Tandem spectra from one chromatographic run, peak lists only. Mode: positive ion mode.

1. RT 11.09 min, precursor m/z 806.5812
100.0362 8
158.9631 27
184.0706 8
199.0718 10
203.0621 8
226.9511 100
265.9597 21
294.9387 9
336.9294 8
339.7684 8
357.1949 8
362.9283 14
370.8640 8
401.9415 17
405.3314 8
419.3321 10
428.2552 11
430.9216 18
431.3538 8
432.9135 10
435.1566 8
469.0675 8
498.9101 10
499.8983 9
535.2956 8
547.4182 8
566.8973 8
567.9091 8
585.8711 8
605.5331 12
702.8455 9
709.8398 8
729.8252 9
748.8077 8
774.0519 8
792.6502 8

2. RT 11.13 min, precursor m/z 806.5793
158.9666 22
184.0699 13
200.9512 13
215.0653 18
226.9492 94
232.2746 13
265.9639 34
294.9455 23
295.9451 15
336.9231 18
362.9243 100
363.9352 13
381.2984 18
391.3079 18
401.9295 30
405.3443 18
411.1831 15
419.3346 14
430.9092 14
466.8872 17
498.9016 13
498.9490 14
507.1352 13
543.2380 16
566.8814 26
573.8641 13
605.8982 16
608.1341 15
645.5602 13
675.4800 17
702.8760 13
761.6410 14
770.8470 14
787.8304 16
789.5406 13
803.6053 15

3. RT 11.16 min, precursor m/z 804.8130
90.9772 13
106.9510 13
129.9843 14
158.9651 16
226.9507 100
227.9567 12
265.9504 11
349.0561 14
362.9218 47
363.9356 14
368.0628 11
394.2941 12
430.9191 44
431.9194 11
445.3651 14
472.8885 14
498.9041 17
515.8992 11
516.9258 16
534.2494 11
535.1099 11
556.9333 11
559.8820 13
566.8798 22
598.8407 14
603.4470 16
634.7651 15
634.8851 25
670.4470 12
673.9453 14
677.9294 11
717.6003 13
740.5344 14
770.8458 31
773.6622 12
800.9566 12

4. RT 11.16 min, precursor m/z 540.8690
106.9490 14
129.9875 13
158.9652 17
171.1138 13
173.0536 14
177.0135 14
182.0801 21
197.9758 18
198.9562 18
200.9512 100
202.9793 15
223.1546 15
226.9496 15
227.9427 11
237.1685 14
240.9626 12
264.2644 47
265.2775 16
265.9634 16
282.2780 17
283.1151 20
283.2859 13
291.8682 12
305.2406 12
305.2788 17
336.9157 19
338.2467 13
353.2068 18
359.2392 12
431.9149 13
473.3950 19
480.3921 13
502.4809 14
538.2451 14
539.2705 16
539.3168 29

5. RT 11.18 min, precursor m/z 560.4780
137.1216 38
150.1238 52
158.9618 72
197.9678 32
200.9503 48
218.9178 41
226.9535 100
227.9530 44
290.9962 38
309.0960 41
320.8893 38
354.9980 27
359.7912 14
441.2177 22
448.3824 45
457.3141 25
476.3405 29
477.5270 26
489.8742 21
503.9683 28
520.3620 41
542.0106 26
542.7383 20
544.8406 30
557.4340 55
558.4508 45
558.4863 21
558.5012 42

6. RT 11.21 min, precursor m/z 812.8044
129.9832 12
150.1266 100
151.1472 16
158.9654 20
216.9240 29
226.9479 41
242.9171 16
294.9373 22
378.8978 12
393.2957 12
401.9335 16
404.9003 12
404.9369 16
440.9417 15
444.9459 13
447.9054 13
465.2041 16
469.9269 20
472.8978 45
483.3765 13
537.9265 15
540.8740 12
540.8891 23
541.8991 22
605.8788 26
608.8730 13
609.8979 14
650.8760 13
653.8852 16
657.6157 17
673.8895 19
675.3098 13
675.8967 12
680.8392 13
719.8621 14
809.5569 12

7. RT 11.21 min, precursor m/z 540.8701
129.9871 33
132.9818 15
135.0017 17
150.1286 13
158.9587 18
160.1190 11
198.9770 21
200.9507 100
225.1581 19
226.9480 45
227.9259 14
227.9559 14
242.0338 14
252.2705 47
252.8683 20
253.2735 11
264.2659 62
265.9661 36
268.9263 12
268.9599 21
282.2872 12
283.3071 15
290.1073 13
300.1966 16
310.9285 15
325.2281 13
328.8848 18
336.9167 20
464.2731 14
517.1752 13
520.3572 18
521.5110 13
525.4816 12
538.4214 35
539.2524 14
539.3679 13

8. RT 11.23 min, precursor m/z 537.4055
129.9892 29
158.9629 37
161.0229 33
197.9765 65
200.9519 100
201.0697 10
201.1515 15
221.9668 10
226.9474 81
228.9622 22
247.1399 28
248.8793 16
263.1469 28
264.2670 55
265.2611 31
265.9663 21
282.2917 24
283.2890 27
294.9393 19
299.9160 28
313.1700 24
329.2444 24
335.1788 14
339.2573 28
366.1901 24
366.8988 22
401.1679 31
405.1599 26
431.3604 47
446.3774 22
530.7769 13
532.4976 17
534.5847 20
535.2659 15
535.3156 37
535.5928 21

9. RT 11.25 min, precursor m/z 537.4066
129.9878 100
131.0026 12
131.9908 21
134.0220 24
158.9630 50
197.9745 44
198.9731 28
200.9507 48
221.9727 22
223.0949 26
226.9516 34
237.1100 20
262.7145 32
263.1211 27
264.2748 32
265.2627 28
265.9565 50
282.2850 16
299.1995 23
310.9201 17
315.1454 23
333.2396 22
365.2386 17
370.1960 28
375.9349 28
378.9237 23
399.1773 19
403.2034 10
446.3605 28
479.2581 23
535.3152 55
535.5514 20

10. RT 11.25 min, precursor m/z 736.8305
158.9586 28
167.0766 15
226.9550 100
227.0600 11
227.9575 29
231.0992 16
242.9280 10
265.9729 15
294.9356 26
341.3022 16
362.9246 67
363.9200 12
375.9465 15
430.9084 27
431.9144 14
432.9159 11
462.8751 15
463.8824 11
472.9096 13
498.9097 21
530.8502 11
531.8915 14
532.8618 10
533.2097 19
537.9166 12
563.4565 12
566.8933 53
601.4679 13
609.4352 13
634.8782 23
667.4747 14
671.5287 15
672.8497 13
677.0583 11
702.8615 26
733.4828 12

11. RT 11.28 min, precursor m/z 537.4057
119.0405 37
129.9846 69
155.0804 39
158.9581 36
174.9455 30
197.9739 29
200.9496 100
200.9748 33
205.0135 38
215.9790 39
216.9276 31
221.9659 30
226.9469 98
230.9320 29
239.1883 35
250.8824 31
261.1707 35
265.9541 73
265.9668 37
265.9752 50
266.9465 42
267.9652 27
284.2971 26
294.9416 35
298.9265 27
313.1759 39
336.9170 48
347.1830 26
349.1995 37
366.9126 38
384.2912 31
430.3343 35
432.3555 27
450.2946 30
504.3181 33
535.6030 36

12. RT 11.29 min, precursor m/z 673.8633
122.0954 15
129.9879 15
158.9597 50
192.0709 13
197.9693 17
200.9524 100
217.1123 16
226.9478 52
227.9416 16
242.9278 15
262.1461 15
263.0168 14
263.1815 15
265.9597 44
266.9952 14
268.9470 14
294.9300 13
294.9621 16
307.1754 14
336.9226 32
373.1950 18
375.2393 15
375.3010 14
401.9340 15
404.9120 18
424.1516 16
430.9122 16
431.9128 13
472.4362 24
589.0115 13
597.4896 13
609.4773 16
627.5673 13
641.8264 15
671.5984 16
671.6346 20

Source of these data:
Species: Acropora yongei
Instrument: maXis
Sample: method: C18 UPLC, positive ESI, maXis Q-TOF; material: coral tissue extract; extract: 70% methanol
Project: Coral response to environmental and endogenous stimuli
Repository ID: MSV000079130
